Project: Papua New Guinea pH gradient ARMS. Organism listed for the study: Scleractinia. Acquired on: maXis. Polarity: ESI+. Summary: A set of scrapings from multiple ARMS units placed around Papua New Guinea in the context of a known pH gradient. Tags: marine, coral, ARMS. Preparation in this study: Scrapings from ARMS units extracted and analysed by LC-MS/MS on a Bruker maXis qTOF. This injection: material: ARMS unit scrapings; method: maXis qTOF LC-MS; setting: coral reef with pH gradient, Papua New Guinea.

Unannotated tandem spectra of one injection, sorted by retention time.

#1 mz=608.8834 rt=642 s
```
- 151.0949 150
- 158.9917 162
- 195.1342 180
- 198.0113 168
- 200.8671 139
- 200.9889 631
- 226.9896 999
- 242.9646 162
- 264.0016 136
- 266.0061 230
- 267.0080 130
- 271.0222 153
- 315.9948 174
- 336.9846 492
- 337.9863 395
- 362.9930 224
- 381.3652 130
- 404.9927 498
- 430.9880 256
- 447.9716 262
- 472.9904 360
- 498.9727 159
- 519.3574 139
- 566.5312 130
- 568.5369 141
- 577.4832 141
- 583.9982 150
- 606.6293 159
```

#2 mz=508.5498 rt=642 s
```
- 123.0620 581
- 130.0075 569
- 137.0819 639
- 149.9692 593
- 160.0611 639
- 160.9992 360
- 167.0350 465
- 225.1332 395
- 226.9868 999
- 236.1656 453
- 249.1620 569
- 250.9371 511
- 254.3221 593
- 256.3101 558
- 284.3391 523
- 289.2299 651
- 305.2051 639
- 347.3000 569
- 371.2495 546
- 372.2396 511
- 391.3452 488
- 419.3398 395
- 419.4050 476
- 438.4150 697
- 447.3031 395
- 470.4746 604
- 505.3463 383
- 506.6668 523
```

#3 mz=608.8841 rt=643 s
```
- 129.9857 82
- 158.9693 97
- 198.9588 101
- 200.9500 999
- 210.1065 82
- 223.0894 109
- 226.9476 261
- 228.9595 144
- 250.1031 86
- 250.8780 107
- 252.8837 82
- 257.1456 80
- 265.9561 216
- 266.9586 82
- 276.1510 121
- 279.1888 144
- 336.9216 210
- 337.9273 93
- 384.1680 130
- 430.9153 80
- 437.2719 78
- 471.3505 99
- 501.1766 121
- 545.4329 109
- 573.4390 82
- 605.5046 82
- 606.4221 84
- 607.2457 95
```

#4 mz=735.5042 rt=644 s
```
- 150.1266 135
- 153.0523 119
- 158.9631 447
- 226.9486 999
- 227.1744 123
- 230.1689 125
- 237.0985 144
- 294.9229 132
- 321.2434 123
- 362.9283 324
- 363.9258 135
- 375.9273 157
- 395.0691 119
- 407.2906 119
- 411.2912 114
- 430.9133 390
- 457.2932 139
- 463.3651 112
- 492.5748 171
- 494.5667 121
- 497.5831 130
- 498.9060 221
- 566.9000 119
- 634.7946 166
- 634.8621 132
- 668.6135 119
- 733.5543 139
- 735.5076 392
```

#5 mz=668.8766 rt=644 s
```
- 150.1266 166
- 158.9612 657
- 159.9635 145
- 189.1344 148
- 200.9505 197
- 226.9481 999
- 227.9506 527
- 231.0545 176
- 271.1272 191
- 311.9304 154
- 320.1528 157
- 326.0482 148
- 336.9213 176
- 362.9287 703
- 394.0649 154
- 411.2242 142
- 430.9102 487
- 446.9130 160
- 467.1600 173
- 487.3189 148
- 498.8987 250
- 530.5278 185
- 566.8878 207
- 567.9003 200
- 634.8808 256
- 660.8296 170
- 665.2675 145
- 666.4744 256
```

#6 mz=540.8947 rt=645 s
```
- 128.1382 103
- 129.9863 209
- 135.0013 259
- 158.9603 122
- 170.0939 144
- 197.9722 149
- 200.9476 999
- 201.9535 106
- 225.0013 86
- 226.9465 305
- 265.1854 118
- 275.8660 89
- 282.3094 106
- 306.1046 91
- 311.9226 101
- 337.1221 91
- 337.2025 106
- 337.9229 79
- 376.8840 108
- 419.3589 106
- 429.1973 84
- 471.3580 113
- 501.3492 98
- 508.5538 91
- 520.5668 79
- 520.6077 94
- 537.6279 96
- 538.5869 269
```

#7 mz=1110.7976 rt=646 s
```
- 158.9628 222
- 225.8504 165
- 226.9476 931
- 294.9308 165
- 336.9364 177
- 362.9266 447
- 379.9121 181
- 430.9058 999
- 431.9195 181
- 494.9448 173
- 498.9028 342
- 540.8871 169
- 566.8839 294
- 568.8868 165
- 634.8620 431
- 702.8610 471
- 702.9478 185
- 703.8469 197
- 733.0040 193
- 770.8483 612
- 771.8589 177
- 823.8794 201
- 838.8524 282
- 908.8514 177
- 910.8264 205
- 936.7878 177
- 969.4426 242
- 1084.2731 173
```

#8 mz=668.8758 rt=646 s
```
- 129.9856 185
- 158.9675 390
- 164.1410 219
- 213.1289 244
- 222.9020 157
- 226.9493 999
- 226.9814 178
- 227.0303 164
- 227.9541 202
- 228.9556 205
- 242.9209 178
- 362.8611 178
- 362.9209 519
- 370.2225 164
- 385.3350 198
- 430.9133 400
- 431.9044 174
- 529.4324 258
- 533.1849 164
- 533.8515 219
- 559.4847 160
- 566.8866 393
- 567.9133 209
- 597.3401 178
- 600.5142 271
- 634.7941 178
- 634.8823 188
- 635.8927 164
```

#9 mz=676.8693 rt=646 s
```
- 129.9834 131
- 158.9599 237
- 200.9486 752
- 226.9503 366
- 265.9574 288
- 293.1528 126
- 336.9254 999
- 355.1722 121
- 362.9210 190
- 401.9346 214
- 404.9070 471
- 405.9474 157
- 406.9543 167
- 430.9110 134
- 440.9249 129
- 472.9057 443
- 515.9012 142
- 540.8904 319
- 541.3454 185
- 541.9058 134
- 602.4437 193
- 608.8697 124
- 638.8370 124
- 643.9226 126
- 645.8835 134
- 673.5583 188
- 673.6317 190
- 674.6371 193
```

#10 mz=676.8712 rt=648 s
```
- 158.9631 238
- 174.9318 178
- 200.9491 305
- 226.9460 432
- 228.9452 168
- 265.9584 379
- 266.9702 151
- 267.0614 161
- 267.9630 154
- 294.9338 362
- 336.9234 999
- 401.9301 158
- 404.9068 539
- 405.1827 208
- 405.9202 161
- 407.2284 158
- 430.9140 181
- 431.9095 174
- 472.8987 587
- 476.1870 174
- 515.8788 154
- 589.2568 191
- 609.4380 251
- 610.4839 171
- 658.6233 158
- 673.5700 194
- 673.6160 275
- 674.5542 168
```

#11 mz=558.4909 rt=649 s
```
- 90.9878 360
- 145.9742 412
- 150.1419 546
- 158.9790 505
- 159.9847 597
- 200.9688 618
- 201.0619 422
- 212.1667 556
- 216.9405 989
- 219.9601 536
- 226.9763 999
- 230.9448 371
- 233.0972 536
- 266.2999 412
- 273.0326 371
- 285.9587 484
- 291.2230 309
- 389.7391 319
- 420.1895 360
- 424.4022 412
- 501.5082 360
- 515.1946 319
- 516.5010 443
- 540.5211 484
- 547.2049 309
- 555.4907 309
- 556.3541 402
- 556.9129 659
```

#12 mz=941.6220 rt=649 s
```
- 158.9801 411
- 226.9706 999
- 243.9628 140
- 249.0374 179
- 330.2673 158
- 338.9905 161
- 354.9309 179
- 362.9541 134
- 430.9540 179
- 446.9373 131
- 469.9991 209
- 498.9423 140
- 537.9486 283
- 546.3811 149
- 566.9366 173
- 598.9198 134
- 605.9705 140
- 612.9017 137
- 660.2725 161
- 702.9960 158
- 800.8248 167
- 801.6423 274
- 802.6281 781
- 803.6312 367
- 803.8127 134
- 808.6218 170
- 819.9066 134
- 875.6408 143
```

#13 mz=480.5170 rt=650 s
```
- 200.9775 493
- 216.9485 519
- 221.1551 426
- 228.2581 573
- 235.1694 613
- 237.1361 706
- 250.9903 546
- 252.9175 986
- 256.2932 999
- 268.1274 519
- 268.1567 586
- 295.2035 559
- 350.2198 493
- 361.1881 306
- 366.3394 306
- 421.3363 533
- 447.3880 253
- 449.4617 440
- 478.0778 293
- 478.5087 799
```

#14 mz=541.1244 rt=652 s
```
- 136.0155 110
- 147.0710 145
- 151.1342 187
- 158.9704 116
- 174.9452 169
- 200.9621 999
- 201.9655 172
- 226.9588 184
- 227.9710 193
- 239.9674 157
- 245.1689 122
- 255.1598 136
- 258.9186 166
- 265.9699 122
- 268.9840 136
- 297.2629 139
- 302.0656 136
- 336.9558 127
- 337.0837 130
- 362.9313 154
- 502.5161 211
- 502.5449 187
- 503.4311 142
- 503.5293 130
- 538.3154 113
- 538.3615 113
- 538.6186 338
- 539.4473 154
```

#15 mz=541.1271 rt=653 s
```
- 109.0932 103
- 129.9849 135
- 130.9883 109
- 134.9977 94
- 149.8561 118
- 158.9608 69
- 171.1029 90
- 184.9889 80
- 197.9747 198
- 200.9517 999
- 201.0585 94
- 201.9484 90
- 211.0886 82
- 226.9488 185
- 235.1566 88
- 243.9661 99
- 265.9595 116
- 266.9619 71
- 271.1338 92
- 291.8834 82
- 297.1706 82
- 403.3160 125
- 404.1998 94
- 407.0015 88
- 483.5222 107
- 502.4948 135
- 538.5834 256
- 539.5911 116
```

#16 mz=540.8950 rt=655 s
```
- 129.9953 146
- 130.9886 236
- 145.1026 173
- 158.9611 194
- 184.1322 132
- 186.1388 215
- 197.1192 173
- 197.9695 170
- 198.9761 194
- 200.1456 170
- 200.9501 999
- 218.9153 166
- 226.9500 454
- 243.9293 166
- 252.1822 166
- 265.9593 201
- 282.3153 187
- 286.3041 156
- 397.7328 170
- 501.3784 146
- 502.4954 500
- 511.1447 142
- 520.5784 142
- 521.5642 142
- 521.5961 132
- 537.6166 191
- 538.5927 246
- 539.2792 163
```

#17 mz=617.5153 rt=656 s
```
- 123.1212 184
- 136.1114 142
- 158.9668 177
- 193.1177 239
- 217.1276 206
- 218.9173 174
- 221.9726 210
- 226.9551 348
- 237.1287 177
- 238.1073 187
- 249.1783 158
- 257.0017 184
- 265.9632 168
- 281.2241 139
- 308.8413 184
- 336.9367 190
- 361.2900 164
- 362.9263 271
- 405.9186 142
- 472.8996 174
- 494.3797 145
- 502.4975 177
- 506.3236 171
- 562.3192 142
- 614.5246 245
- 615.4979 313
- 615.5740 258
- 617.5161 999
```

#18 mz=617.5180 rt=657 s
```
- 130.0010 291
- 136.1106 339
- 137.1142 327
- 150.9759 315
- 189.1696 297
- 200.9523 321
- 217.1133 424
- 226.9550 636
- 252.8710 339
- 255.9279 303
- 258.9071 387
- 265.9628 527
- 295.2219 412
- 318.8690 406
- 339.2829 315
- 362.9213 521
- 394.2990 272
- 401.9353 678
- 404.9374 442
- 417.1957 339
- 421.2216 369
- 463.3324 309
- 504.2843 333
- 580.7756 278
- 615.4613 284
- 615.5003 406
- 615.5778 557
- 617.5165 999
```

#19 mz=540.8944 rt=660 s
```
- 158.9635 187
- 161.1276 137
- 197.9706 181
- 200.9509 999
- 219.1821 178
- 221.9724 128
- 226.9521 393
- 242.9324 144
- 265.9670 187
- 268.9548 178
- 269.9645 203
- 270.9777 284
- 277.1833 134
- 301.0975 153
- 311.2801 169
- 336.9258 724
- 339.0511 187
- 339.7808 144
- 362.9299 140
- 402.9363 147
- 404.9369 181
- 446.3791 178
- 460.3800 150
- 502.5024 212
- 503.5124 172
- 515.8931 197
- 538.5904 434
- 539.3835 172
```

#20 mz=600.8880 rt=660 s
```
- 155.0695 165
- 158.9634 272
- 191.0653 121
- 226.9528 999
- 226.9877 151
- 227.9543 162
- 236.1722 269
- 239.1523 123
- 243.9467 167
- 294.9377 123
- 326.8855 143
- 328.9183 132
- 336.9310 225
- 362.9312 346
- 366.9099 151
- 409.1725 135
- 430.9232 269
- 432.9173 247
- 434.9903 170
- 436.3320 129
- 445.4041 162
- 498.9052 184
- 500.9143 123
- 503.8719 126
- 533.3423 126
- 559.3962 132
- 566.8982 118
- 598.8943 189
```

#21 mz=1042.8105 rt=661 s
```
- 158.9636 132
- 216.9216 140
- 226.9504 612
- 265.9633 122
- 323.9303 135
- 351.1657 115
- 352.8984 135
- 362.9246 462
- 397.2548 112
- 420.8754 142
- 430.9154 999
- 489.3286 107
- 494.5506 110
- 498.9091 402
- 500.9177 147
- 566.8945 330
- 567.9000 147
- 591.3143 117
- 634.8753 427
- 702.8646 569
- 703.8602 247
- 713.5760 122
- 718.1768 175
- 770.8711 312
- 776.5836 110
- 787.8382 117
- 830.5950 140
- 971.7076 132
```

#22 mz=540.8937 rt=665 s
```
- 107.9984 127
- 110.0642 98
- 130.0218 554
- 132.9947 162
- 133.0200 162
- 134.0550 141
- 135.0432 139
- 152.0460 150
- 159.0017 188
- 164.1877 141
- 198.0278 320
- 199.0093 179
- 199.0318 170
- 201.0029 999
- 201.9997 78
- 227.0061 263
- 235.2135 153
- 261.1721 156
- 266.0278 81
- 270.1749 104
- 282.3524 92
- 298.9927 98
- 317.2819 124
- 469.4909 113
- 502.6579 118
- 520.7213 110
- 523.3955 104
- 538.7331 358
```

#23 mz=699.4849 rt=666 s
```
- 91.0027 32
- 159.0034 213
- 160.0084 32
- 177.1023 37
- 216.9760 35
- 227.0089 999
- 228.0124 55
- 266.0350 38
- 282.1943 37
- 283.0911 33
- 284.3350 50
- 295.0186 67
- 310.2016 41
- 311.1769 31
- 323.2009 32
- 363.0197 322
- 388.9467 38
- 392.0186 41
- 431.0248 93
- 432.0136 43
- 470.4820 40
- 494.3504 34
- 499.0363 38
- 506.3268 33
- 542.0128 39
- 608.6043 32
- 626.9732 33
- 635.6118 32
```

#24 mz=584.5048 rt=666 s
```
- 91.0008 169
- 95.1132 282
- 145.1431 256
- 159.0062 243
- 160.0034 195
- 167.0458 230
- 167.1822 217
- 174.9814 265
- 175.9973 221
- 199.0087 156
- 201.0045 195
- 222.2159 143
- 226.9737 195
- 227.0110 999
- 228.0034 248
- 242.9898 200
- 244.0039 239
- 244.9924 161
- 266.0285 174
- 296.0191 165
- 315.1996 200
- 326.9836 139
- 329.2406 226
- 351.2561 286
- 370.2979 156
- 454.7620 191
- 519.3943 148
- 581.6373 260
```

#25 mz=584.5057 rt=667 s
```
- 107.9946 200
- 142.9732 152
- 159.0057 517
- 161.0163 149
- 161.1350 159
- 174.9992 127
- 175.9986 190
- 178.2157 159
- 201.0006 231
- 211.1984 184
- 213.1990 181
- 227.0065 999
- 228.0128 162
- 242.9889 178
- 244.0077 209
- 252.9621 149
- 266.0278 279
- 311.0630 181
- 311.9201 174
- 316.2272 127
- 318.2551 181
- 402.0467 162
- 465.0038 127
- 466.3483 124
- 527.6301 133
- 539.3950 133
- 552.4165 181
- 582.7486 133
```

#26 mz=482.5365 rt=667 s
```
- 91.0022 519
- 111.0742 481
- 153.0872 519
- 201.0022 999
- 227.0040 961
- 229.0133 387
- 270.0320 302
- 347.0404 528
- 350.2776 321
- 352.9089 349
- 353.2642 321
- 355.1672 405
- 361.3610 453
- 464.4374 264
- 465.6780 650
- 479.2280 160
- 480.4489 424
- 480.6854 839
```

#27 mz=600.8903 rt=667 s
```
- 159.0025 338
- 165.1314 97
- 201.0035 163
- 203.0121 79
- 227.0072 999
- 228.0143 123
- 244.9850 181
- 258.9712 113
- 289.9696 103
- 295.0122 81
- 333.2892 97
- 363.0261 485
- 380.0228 91
- 394.3808 83
- 419.0166 83
- 429.3883 95
- 431.0282 379
- 464.4846 99
- 465.3344 85
- 499.0371 83
- 500.0308 101
- 503.0061 85
- 560.6573 81
- 567.0287 141
- 582.7015 93
- 598.5649 167
- 598.6570 129
- 598.7323 85
```

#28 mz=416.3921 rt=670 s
```
- 108.0874 999
- 109.0937 179
- 110.0648 136
- 121.1481 125
- 122.1477 165
- 146.1558 185
- 148.1334 136
- 150.1893 284
- 151.1915 173
- 163.2120 125
- 178.1966 190
- 192.2110 125
- 206.2381 128
- 220.2534 201
- 234.2883 182
- 235.2883 139
- 248.3035 128
- 262.3195 156
- 272.3401 187
- 276.3394 227
- 281.2929 187
- 283.1646 136
- 391.8849 176
```

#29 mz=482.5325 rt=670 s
```
- 135.0549 670
- 150.1852 738
- 159.0002 522
- 162.9984 466
- 201.0311 511
- 227.0298 590
- 258.1705 238
- 304.1086 295
- 311.2630 670
- 337.0590 522
- 349.3199 488
- 359.3204 466
- 371.3239 409
- 387.3859 647
- 393.4035 511
- 401.3914 307
- 404.2320 341
- 423.4414 386
- 464.7106 999
- 465.7101 897
- 473.4633 182
- 479.4682 681
- 480.4974 613
- 480.7451 897
```

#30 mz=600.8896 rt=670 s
```
- 91.1010 138
- 130.0431 141
- 159.0280 144
- 187.2286 176
- 193.1581 167
- 201.0357 164
- 212.2344 123
- 227.0427 999
- 228.0387 167
- 243.0175 126
- 243.0414 164
- 287.2829 176
- 295.0641 132
- 335.3945 155
- 363.0718 624
- 364.0716 144
- 394.4623 126
- 395.0425 105
- 431.0928 396
- 431.1525 108
- 432.0858 135
- 433.1056 173
- 499.1053 305
- 531.6611 214
- 541.7048 185
- 557.6139 129
- 567.1142 360
- 598.6183 114
```

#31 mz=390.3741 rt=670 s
```
- 105.1099 810
- 108.1250 620
- 129.0010 500
- 136.1652 964
- 149.1551 810
- 185.0478 930
- 189.2250 896
- 253.1417 999
- 278.3450 879
- 301.2135 964
- 329.2980 689
- 343.2451 810
- 347.3249 706
- 385.1715 758
- 387.9306 396
- 388.3660 637
```

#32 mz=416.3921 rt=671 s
```
- 95.1227 97
- 96.1252 97
- 98.1280 110
- 108.0872 999
- 108.1146 101
- 120.1246 99
- 122.1087 116
- 122.1446 208
- 134.1533 99
- 135.0548 101
- 135.1474 103
- 136.1559 114
- 150.1845 394
- 151.1919 109
- 161.2015 114
- 178.2263 112
- 189.0907 101
- 193.2475 164
- 195.1773 132
- 206.2372 248
- 234.2749 191
- 236.2912 110
- 248.2953 120
- 262.3258 110
- 276.3384 158
- 303.3071 99
- 350.3399 120
- 387.7697 101
```

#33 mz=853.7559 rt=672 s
```
- 121.0363 404
- 159.0260 428
- 189.2110 468
- 189.2161 436
- 203.0329 404
- 227.0404 999
- 266.0684 468
- 312.0571 436
- 337.0657 428
- 363.0663 698
- 379.0471 373
- 389.0408 500
- 418.0718 523
- 431.0871 928
- 447.0524 412
- 448.0840 777
- 449.0982 404
- 480.7241 404
- 486.5815 602
- 499.0908 380
- 514.2179 420
- 599.7212 373
- 601.6531 516
- 678.1008 380
- 703.1270 500
- 786.8448 428
- 851.9200 412
- 852.0488 380
```

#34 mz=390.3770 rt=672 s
```
- 120.9575 906
- 123.1389 925
- 159.0202 906
- 370.3232 703
- 375.7249 999
```

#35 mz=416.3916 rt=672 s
```
- 94.1143 669
- 108.0983 999
- 109.1018 305
- 119.1450 290
- 122.1209 438
- 122.1579 335
- 133.1599 330
- 134.1690 310
- 159.0479 266
- 178.2190 532
- 206.2481 236
- 213.1172 300
- 220.2795 335
- 252.1887 290
- 367.3593 300
```

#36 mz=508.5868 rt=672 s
```
- 93.1190 893
- 133.0508 620
- 159.0430 681
- 175.0319 772
- 193.1767 606
- 209.0594 726
- 232.0495 560
- 338.0838 469
- 344.0174 650
- 371.3726 529
- 380.1903 469
- 389.3707 590
- 426.0073 620
- 437.4647 590
- 464.7671 636
- 465.5056 545
- 468.5428 999
- 492.4181 666
- 499.0627 469
- 506.5350 666
- 506.8531 469
- 506.9921 847
```

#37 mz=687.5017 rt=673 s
```
- 159.0443 481
- 163.1181 437
- 223.2077 318
- 227.0694 999
- 244.0766 326
- 266.0923 622
- 277.2510 392
- 299.0671 289
- 315.3603 296
- 327.3930 370
- 348.2989 363
- 355.0785 296
- 363.1086 303
- 383.4589 777
- 402.1541 688
- 402.4575 333
- 405.1257 378
- 417.1866 437
- 417.4347 370
- 431.1237 466
- 470.1743 466
- 473.1568 533
- 541.1486 296
- 551.9129 303
- 555.2571 311
- 574.7708 289
- 684.9833 363
- 685.7855 955
```

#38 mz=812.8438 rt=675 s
```
- 159.0449 403
- 201.0539 727
- 211.1019 403
- 227.0644 999
- 229.0658 456
- 334.1117 464
- 363.1223 885
- 402.1358 736
- 405.1496 447
- 428.2242 561
- 431.1388 946
- 448.1291 587
- 470.1714 614
- 491.1332 412
- 499.1550 596
- 538.1868 745
- 542.1717 981
- 567.1591 456
- 583.1714 421
- 609.1835 491
- 609.2456 517
- 610.1929 456
- 614.6254 403
- 635.2000 412
- 672.9803 430
- 677.2194 482
- 810.9510 491
- 811.0304 473
```

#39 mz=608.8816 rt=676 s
```
- 147.1487 173
- 159.0444 192
- 201.0550 785
- 203.1726 183
- 227.0643 293
- 229.0787 211
- 244.0668 161
- 247.1722 129
- 266.0882 142
- 266.0988 145
- 267.0941 158
- 269.0869 180
- 295.0897 135
- 308.3828 129
- 312.0785 135
- 336.1474 154
- 337.0997 999
- 360.1011 135
- 363.1088 173
- 400.4841 208
- 402.1311 145
- 405.1257 186
- 405.1764 135
- 473.1314 183
- 512.1702 164
- 545.1678 132
- 606.7907 142
- 606.8605 161
```

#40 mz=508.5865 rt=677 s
```
- 108.0240 633
- 159.0428 619
- 210.1880 577
- 227.0657 999
- 266.0983 478
- 288.1003 549
- 323.3386 816
- 329.1527 718
- 361.4226 506
- 371.3487 788
- 376.2521 718
- 431.9190 309
- 449.5419 760
- 475.0628 619
- 490.1898 380
- 492.7980 338
- 502.7557 338
- 503.3495 352
- 504.6143 436
- 505.2405 478
- 505.4732 647
- 505.5336 422
- 505.7897 422
- 506.4001 492
- 506.5838 886
```

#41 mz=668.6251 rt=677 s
```
- 130.0540 98
- 159.0453 195
- 201.0652 109
- 227.0694 999
- 273.3227 115
- 295.0941 120
- 327.0635 113
- 327.3314 109
- 353.0884 124
- 363.1184 362
- 364.1071 100
- 364.1413 98
- 380.1273 151
- 397.3849 102
- 431.1360 550
- 499.1590 189
- 560.7870 229
- 567.1832 153
- 568.2601 98
- 577.1497 126
- 588.1777 115
- 599.8315 115
- 611.2404 131
- 635.2183 162
- 647.2711 118
- 649.9683 113
- 665.7657 104
- 666.8552 151
```

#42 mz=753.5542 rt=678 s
```
- 130.0215 529
- 155.1353 589
- 158.9993 460
- 227.0065 999
- 266.0280 979
- 313.1018 559
- 337.0345 600
- 343.3158 490
- 355.3054 529
- 363.0201 490
- 363.0498 559
- 369.2810 490
- 402.0363 650
- 412.9669 490
- 431.0241 659
- 471.0487 579
- 483.6732 559
- 489.0021 460
- 495.4655 589
- 535.0067 470
- 538.0542 600
- 545.4901 509
- 567.0464 500
- 573.9208 550
- 609.0156 479
- 619.1585 579
- 709.5519 979
- 751.8104 589
```

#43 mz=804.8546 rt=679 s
```
- 159.0043 246
- 227.0072 999
- 241.0253 154
- 295.0086 317
- 337.0044 169
- 363.0156 415
- 431.0198 421
- 432.0205 350
- 447.0116 160
- 464.9643 148
- 488.3201 139
- 488.9977 139
- 499.0305 208
- 500.0100 136
- 508.7133 252
- 563.6328 139
- 567.0326 145
- 598.9991 219
- 599.1355 169
- 611.6680 145
- 635.0378 136
- 666.9918 139
- 668.7397 136
- 703.0433 193
- 720.8073 142
- 740.7045 136
- 771.1299 154
- 802.7863 184
```

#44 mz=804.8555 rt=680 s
```
- 150.1655 155
- 159.0053 311
- 227.0091 999
- 249.2211 144
- 266.0236 170
- 363.0179 287
- 403.7202 150
- 421.0190 170
- 431.0310 592
- 456.7988 170
- 470.0258 138
- 471.0490 191
- 499.0306 215
- 499.3429 144
- 500.1439 170
- 541.0089 170
- 560.6237 138
- 635.0511 191
- 667.7574 168
- 694.8553 155
- 703.0587 141
- 704.0464 185
- 771.0491 230
- 771.2133 194
- 772.0537 150
- 801.8125 153
- 802.6734 168
- 803.2621 147
```

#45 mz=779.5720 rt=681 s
```
- 159.0416 292
- 201.0596 317
- 227.0705 999
- 243.0503 396
- 244.0693 627
- 261.2811 335
- 305.1307 664
- 311.1069 335
- 345.0438 305
- 363.1049 488
- 364.1138 335
- 372.0819 280
- 472.1603 286
- 473.1471 878
- 475.1931 341
- 495.6015 451
- 575.6254 292
- 584.1968 341
- 596.1953 366
- 640.8827 286
- 641.8716 292
- 646.7888 572
- 648.2339 311
- 659.7085 311
- 703.1568 378
- 711.8087 451
- 777.8181 286
- 777.9442 286
```

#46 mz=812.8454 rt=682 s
```
- 201.0540 390
- 227.0710 991
- 243.0456 476
- 266.0989 710
- 295.0950 476
- 305.1385 359
- 337.0972 640
- 363.1129 570
- 405.1230 999
- 407.1631 367
- 431.1385 460
- 432.1302 398
- 441.5290 359
- 470.1879 937
- 473.1611 453
- 475.1926 437
- 499.1656 367
- 538.1871 453
- 539.1913 570
- 540.2273 406
- 541.1761 500
- 559.2090 406
- 606.2073 515
- 609.1937 617
- 635.2284 617
- 674.2579 429
- 674.9197 406
- 742.8381 359
```

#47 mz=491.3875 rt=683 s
```
- 150.1713 863
- 159.0040 931
- 191.1498 711
- 198.0215 627
- 216.9751 965
- 218.9787 982
- 227.0163 999
- 230.9765 559
- 279.2628 796
- 318.8641 728
- 321.2250 525
- 357.2464 575
- 381.3995 847
- 393.4109 847
- 418.0413 660
- 419.4099 677
- 489.4632 491
```

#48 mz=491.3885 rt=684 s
```
- 158.9735 999
- 159.9717 430
- 172.0528 305
- 181.0860 291
- 216.9385 555
- 218.9255 340
- 226.9552 409
- 230.0721 368
- 296.3424 312
- 298.9210 291
- 334.1831 291
- 335.1880 326
- 351.3228 284
- 353.1195 229
- 358.2279 194
- 359.0005 146
- 418.3917 271
- 420.4052 493
- 447.3569 291
- 449.3080 472
- 472.4037 160
- 488.4962 284
- 489.4469 139
```

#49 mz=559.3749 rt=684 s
```
- 123.1218 98
- 158.9697 261
- 200.9616 128
- 216.9298 91
- 217.0455 111
- 226.2631 87
- 226.9606 266
- 274.1646 85
- 275.2102 115
- 276.9431 119
- 283.0876 89
- 298.9293 113
- 348.2000 96
- 351.0916 106
- 354.9169 98
- 358.0622 111
- 366.9252 87
- 434.9087 111
- 487.0721 89
- 489.3456 89
- 491.4064 999
- 492.4110 210
- 498.2971 87
- 500.4942 138
- 519.2969 85
- 520.2770 85
- 522.3310 134
- 525.4697 106
```

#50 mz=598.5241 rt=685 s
```
- 90.9858 113
- 123.1307 111
- 130.0042 97
- 158.9855 422
- 159.9887 116
- 174.9628 107
- 200.9685 97
- 216.9391 107
- 216.9662 101
- 226.9822 999
- 227.9916 146
- 230.9482 97
- 237.1720 99
- 261.1457 113
- 273.2148 122
- 294.9777 152
- 329.2960 103
- 352.9533 111
- 353.0730 105
- 362.9721 395
- 395.3280 122
- 430.0061 120
- 430.9793 284
- 437.2425 97
- 489.9449 97
- 596.5853 164
- 596.6638 189
- 596.7040 103
```

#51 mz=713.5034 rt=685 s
```
- 150.1441 482
- 158.9883 279
- 174.9602 377
- 200.9939 293
- 226.9836 999
- 239.9973 412
- 265.9959 538
- 271.0019 314
- 332.1340 363
- 333.1336 426
- 334.1407 405
- 363.9944 286
- 375.9499 307
- 383.3609 286
- 393.3508 286
- 404.9698 342
- 447.9654 286
- 449.1252 307
- 451.0380 314
- 488.9542 335
- 510.4425 314
- 514.9537 293
- 516.9429 293
- 583.3816 293
- 615.5609 300
- 627.5549 440
- 675.4679 314
- 711.5298 349
```
